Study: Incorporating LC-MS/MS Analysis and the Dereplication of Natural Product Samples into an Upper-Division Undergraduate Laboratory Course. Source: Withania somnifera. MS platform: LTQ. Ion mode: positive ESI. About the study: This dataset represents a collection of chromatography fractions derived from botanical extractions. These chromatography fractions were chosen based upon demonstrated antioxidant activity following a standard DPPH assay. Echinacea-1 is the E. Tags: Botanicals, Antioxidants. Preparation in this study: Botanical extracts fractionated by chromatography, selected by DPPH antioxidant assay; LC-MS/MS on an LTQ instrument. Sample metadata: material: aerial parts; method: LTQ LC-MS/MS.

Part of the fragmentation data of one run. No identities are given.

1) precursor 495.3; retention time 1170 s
m/z 247.3 int 6;
m/z 263.2 int 7;
m/z 285.3 int 8;
m/z 340.3 int 18;
m/z 341.3 int 18;
m/z 342.4 int 26;
m/z 395.4 int 8;
m/z 435.1 int 12;
m/z 437.3 int 13;
m/z 453.4 int 6;
m/z 457.4 int 7;
m/z 459.1 int 6;
m/z 463.4 int 6;
m/z 473.9 int 6;
m/z 477.3 int 100;
m/z 479.9 int 8;
m/z 486.3 int 6;
m/z 495.5 int 13

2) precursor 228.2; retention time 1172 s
m/z 70.9 int 24;
m/z 84.9 int 14;
m/z 102.3 int 6;
m/z 111.8 int 3;
m/z 131.6 int 2;
m/z 144.2 int 4;
m/z 150.0 int 2;
m/z 171.8 int 6;
m/z 186.1 int 6;
m/z 186.9 int 6;
m/z 199.6 int 4;
m/z 200.4 int 9;
m/z 204.8 int 3;
m/z 210.0 int 11;
m/z 211.0 int 2;
m/z 212.3 int 14;
m/z 220.1 int 3;
m/z 228.2 int 100

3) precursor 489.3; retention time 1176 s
m/z 281.2 int 8;
m/z 299.3 int 4;
m/z 317.2 int 11;
m/z 335.2 int 100;
m/z 417.4 int 8;
m/z 435.3 int 22;
m/z 443.3 int 9;
m/z 447.9 int 4;
m/z 453.2 int 9;
m/z 471.3 int 35

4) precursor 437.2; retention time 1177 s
m/z 171.0 int 8;
m/z 183.0 int 28;
m/z 197.1 int 11;
m/z 211.1 int 6;
m/z 219.2 int 5;
m/z 223.1 int 6;
m/z 251.2 int 7;
m/z 265.1 int 38;
m/z 267.2 int 22;
m/z 289.1 int 5;
m/z 291.2 int 8;
m/z 293.1 int 5;
m/z 307.3 int 7;
m/z 347.4 int 11;
m/z 373.2 int 33;
m/z 383.2 int 13;
m/z 401.3 int 100;
m/z 419.2 int 98

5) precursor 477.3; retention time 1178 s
m/z 211.3 int 7;
m/z 287.3 int 5;
m/z 293.1 int 4;
m/z 315.1 int 6;
m/z 347.4 int 4;
m/z 351.1 int 5;
m/z 375.2 int 9;
m/z 387.4 int 16;
m/z 389.3 int 9;
m/z 412.6 int 5;
m/z 417.3 int 12;
m/z 419.0 int 12;
m/z 431.1 int 9;
m/z 441.3 int 9;
m/z 459.3 int 100;
m/z 462.2 int 6;
m/z 466.8 int 6;
m/z 477.3 int 15

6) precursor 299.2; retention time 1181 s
m/z 186.8 int 8;
m/z 194.2 int 9;
m/z 225.3 int 4;
m/z 239.2 int 38;
m/z 240.2 int 33;
m/z 253.1 int 10;
m/z 255.3 int 5;
m/z 268.4 int 24;
m/z 271.1 int 9;
m/z 281.2 int 100;
m/z 282.3 int 16;
m/z 283.2 int 11;
m/z 299.1 int 19

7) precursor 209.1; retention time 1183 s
m/z 91.1 int 5;
m/z 96.9 int 5;
m/z 107.0 int 7;
m/z 109.0 int 6;
m/z 111.0 int 5;
m/z 120.9 int 4;
m/z 125.0 int 18;
m/z 135.0 int 20;
m/z 137.0 int 4;
m/z 138.9 int 6;
m/z 152.9 int 100;
m/z 163.0 int 4;
m/z 167.0 int 15;
m/z 167.9 int 5;
m/z 181.0 int 34;
m/z 191.0 int 18;
m/z 193.1 int 11;
m/z 209.2 int 11

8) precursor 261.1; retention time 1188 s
m/z 138.9 int 11;
m/z 159.3 int 9;
m/z 162.2 int 9;
m/z 175.9 int 10;
m/z 177.1 int 14;
m/z 191.2 int 24;
m/z 205.1 int 50;
m/z 215.2 int 27;
m/z 219.3 int 27;
m/z 223.3 int 10;
m/z 224.0 int 10;
m/z 225.0 int 11;
m/z 233.1 int 29;
m/z 242.2 int 26;
m/z 243.2 int 100;
m/z 245.6 int 29;
m/z 246.3 int 37;
m/z 261.2 int 100

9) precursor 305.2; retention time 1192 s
m/z 90.9 int 12;
m/z 212.2 int 100;
m/z 213.2 int 70;
m/z 269.1 int 5;
m/z 277.1 int 4;
m/z 287.2 int 29;
m/z 305.3 int 47

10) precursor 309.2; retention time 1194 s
m/z 123.1 int 6;
m/z 163.0 int 8;
m/z 191.0 int 6;
m/z 222.9 int 8;
m/z 235.3 int 10;
m/z 236.9 int 9;
m/z 241.1 int 8;
m/z 251.1 int 64;
m/z 255.3 int 6;
m/z 263.2 int 11;
m/z 267.3 int 28;
m/z 268.0 int 78;
m/z 273.2 int 12;
m/z 275.1 int 8;
m/z 281.3 int 12;
m/z 286.0 int 21;
m/z 291.2 int 100;
m/z 308.9 int 23

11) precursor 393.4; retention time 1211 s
m/z 126.0 int 9;
m/z 290.2 int 93;
m/z 333.3 int 9;
m/z 335.3 int 100;
m/z 347.2 int 13;
m/z 349.2 int 5;
m/z 352.2 int 5;
m/z 375.4 int 16;
m/z 393.1 int 27

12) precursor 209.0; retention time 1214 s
m/z 106.9 int 7;
m/z 110.9 int 7;
m/z 124.9 int 17;
m/z 135.0 int 21;
m/z 137.0 int 9;
m/z 138.7 int 5;
m/z 149.1 int 15;
m/z 150.9 int 11;
m/z 152.9 int 26;
m/z 163.1 int 8;
m/z 167.1 int 7;
m/z 191.0 int 9;
m/z 193.0 int 100;
m/z 194.0 int 7;
m/z 209.1 int 19

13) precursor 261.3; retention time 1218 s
m/z 148.4 int 9;
m/z 149.1 int 7;
m/z 173.2 int 10;
m/z 178.1 int 4;
m/z 185.1 int 5;
m/z 186.8 int 4;
m/z 191.1 int 12;
m/z 193.2 int 5;
m/z 202.0 int 6;
m/z 203.0 int 6;
m/z 206.1 int 13;
m/z 215.1 int 8;
m/z 219.2 int 11;
m/z 219.8 int 4;
m/z 233.0 int 8;
m/z 243.3 int 33;
m/z 247.1 int 9;
m/z 261.1 int 100

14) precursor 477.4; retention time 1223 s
m/z 441.2 int 13;
m/z 459.3 int 100;
m/z 460.3 int 18

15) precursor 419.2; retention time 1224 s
m/z 171.0 int 6;
m/z 183.1 int 5;
m/z 197.0 int 11;
m/z 211.0 int 5;
m/z 223.1 int 7;
m/z 247.2 int 6;
m/z 251.1 int 7;
m/z 261.2 int 6;
m/z 263.0 int 7;
m/z 265.1 int 100;
m/z 267.2 int 4;
m/z 277.2 int 7;
m/z 291.2 int 34;
m/z 317.1 int 5;
m/z 331.2 int 4;
m/z 373.3 int 16;
m/z 383.2 int 13;
m/z 401.4 int 91

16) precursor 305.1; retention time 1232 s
m/z 149.0 int 3;
m/z 151.9 int 2;
m/z 191.2 int 3;
m/z 197.0 int 13;
m/z 212.2 int 13;
m/z 213.2 int 2;
m/z 220.1 int 2;
m/z 235.0 int 3;
m/z 245.3 int 4;
m/z 247.2 int 5;
m/z 249.1 int 6;
m/z 259.1 int 3;
m/z 261.0 int 7;
m/z 263.2 int 3;
m/z 267.3 int 2;
m/z 269.3 int 3;
m/z 287.2 int 27;
m/z 305.2 int 100

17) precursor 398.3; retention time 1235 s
m/z 283.1 int 1;
m/z 315.2 int 1;
m/z 338.6 int 2;
m/z 340.3 int 2;
m/z 351.2 int 2;
m/z 362.3 int 2;
m/z 370.6 int 2;
m/z 379.4 int 20;
m/z 380.3 int 28;
m/z 383.4 int 3;
m/z 398.3 int 100

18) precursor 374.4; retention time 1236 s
m/z 133.0 int 11;
m/z 239.3 int 10;
m/z 240.2 int 100;
m/z 357.5 int 10;
m/z 358.1 int 27

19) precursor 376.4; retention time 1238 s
m/z 209.1 int 23;
m/z 219.0 int 5;
m/z 240.2 int 7;
m/z 275.1 int 7;
m/z 292.2 int 13;
m/z 293.2 int 58;
m/z 302.2 int 100;
m/z 303.1 int 6;
m/z 358.3 int 18

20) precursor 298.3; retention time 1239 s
m/z 158.0 int 75;
m/z 186.1 int 100;
m/z 280.1 int 7;
m/z 298.2 int 42

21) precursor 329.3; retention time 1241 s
m/z 174.9 int 11;
m/z 176.8 int 6;
m/z 205.1 int 3;
m/z 227.0 int 6;
m/z 229.0 int 8;
m/z 249.1 int 4;
m/z 251.0 int 14;
m/z 252.9 int 21;
m/z 268.3 int 10;
m/z 269.1 int 3;
m/z 271.1 int 5;
m/z 273.2 int 3;
m/z 275.1 int 8;
m/z 283.2 int 5;
m/z 285.0 int 4;
m/z 293.4 int 5;
m/z 311.2 int 14;
m/z 329.3 int 100

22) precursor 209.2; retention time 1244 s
m/z 106.9 int 8;
m/z 125.0 int 14;
m/z 135.0 int 19;
m/z 136.9 int 9;
m/z 149.0 int 9;
m/z 151.0 int 14;
m/z 153.0 int 25;
m/z 165.1 int 4;
m/z 167.0 int 11;
m/z 181.0 int 5;
m/z 191.1 int 12;
m/z 193.0 int 100;
m/z 194.1 int 12;
m/z 209.1 int 27

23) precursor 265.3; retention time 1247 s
m/z 135.0 int 18;
m/z 157.0 int 18;
m/z 170.9 int 96;
m/z 182.9 int 100;
m/z 195.0 int 18;
m/z 197.1 int 16;
m/z 207.0 int 7;
m/z 209.0 int 49;
m/z 221.2 int 4;
m/z 223.1 int 11;
m/z 236.1 int 4;
m/z 237.1 int 6;
m/z 247.1 int 47;
m/z 250.1 int 6

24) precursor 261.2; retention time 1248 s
m/z 133.0 int 9;
m/z 146.1 int 6;
m/z 176.9 int 5;
m/z 187.0 int 4;
m/z 190.9 int 19;
m/z 201.0 int 6;
m/z 203.0 int 15;
m/z 206.2 int 13;
m/z 215.2 int 18;
m/z 217.0 int 7;
m/z 218.8 int 8;
m/z 225.2 int 8;
m/z 233.1 int 15;
m/z 243.1 int 48;
m/z 244.4 int 4;
m/z 246.3 int 4;
m/z 247.2 int 12;
m/z 261.2 int 100

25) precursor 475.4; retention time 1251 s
m/z 231.2 int 8;
m/z 287.2 int 5;
m/z 289.3 int 7;
m/z 303.1 int 8;
m/z 307.2 int 11;
m/z 361.2 int 7;
m/z 400.6 int 7;
m/z 413.5 int 9;
m/z 417.3 int 17;
m/z 419.4 int 7;
m/z 429.2 int 6;
m/z 431.3 int 23;
m/z 433.9 int 5;
m/z 439.1 int 17;
m/z 457.3 int 100;
m/z 458.6 int 16;
m/z 460.4 int 6;
m/z 475.4 int 32

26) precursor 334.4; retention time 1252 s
m/z 116.9 int 5;
m/z 118.0 int 5;
m/z 119.0 int 68;
m/z 119.9 int 92;
m/z 120.9 int 23;
m/z 212.2 int 35;
m/z 213.2 int 89;
m/z 214.2 int 100;
m/z 215.2 int 39;
m/z 216.3 int 19;
m/z 235.2 int 9;
m/z 316.2 int 6

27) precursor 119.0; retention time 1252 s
m/z 72.1 int 4;
m/z 79.0 int 10;
m/z 90.9 int 100;
m/z 118.9 int 76

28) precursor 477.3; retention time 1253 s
m/z 202.8 int 6;
m/z 303.0 int 7;
m/z 331.4 int 6;
m/z 339.3 int 8;
m/z 357.3 int 9;
m/z 359.3 int 8;
m/z 360.8 int 14;
m/z 399.4 int 5;
m/z 408.6 int 7;
m/z 415.6 int 27;
m/z 417.3 int 21;
m/z 419.4 int 12;
m/z 423.3 int 10;
m/z 441.0 int 15;
m/z 441.6 int 15;
m/z 451.1 int 5;
m/z 459.4 int 100;
m/z 477.5 int 6

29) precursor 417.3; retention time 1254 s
m/z 171.1 int 12;
m/z 197.1 int 21;
m/z 211.0 int 14;
m/z 263.1 int 62;
m/z 265.2 int 14;
m/z 271.3 int 11;
m/z 289.2 int 74;
m/z 291.2 int 13;
m/z 293.1 int 17;
m/z 301.2 int 12;
m/z 303.2 int 25;
m/z 304.3 int 11;
m/z 359.2 int 11;
m/z 361.2 int 11;
m/z 371.3 int 28;
m/z 373.3 int 12;
m/z 381.2 int 25;
m/z 399.3 int 100

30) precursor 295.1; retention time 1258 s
m/z 139.0 int 4;
m/z 160.9 int 5;
m/z 195.0 int 5;
m/z 203.1 int 8;
m/z 221.1 int 100;
m/z 225.0 int 5;
m/z 237.1 int 6;
m/z 239.2 int 57;
m/z 249.0 int 10;
m/z 267.2 int 6;
m/z 277.1 int 24
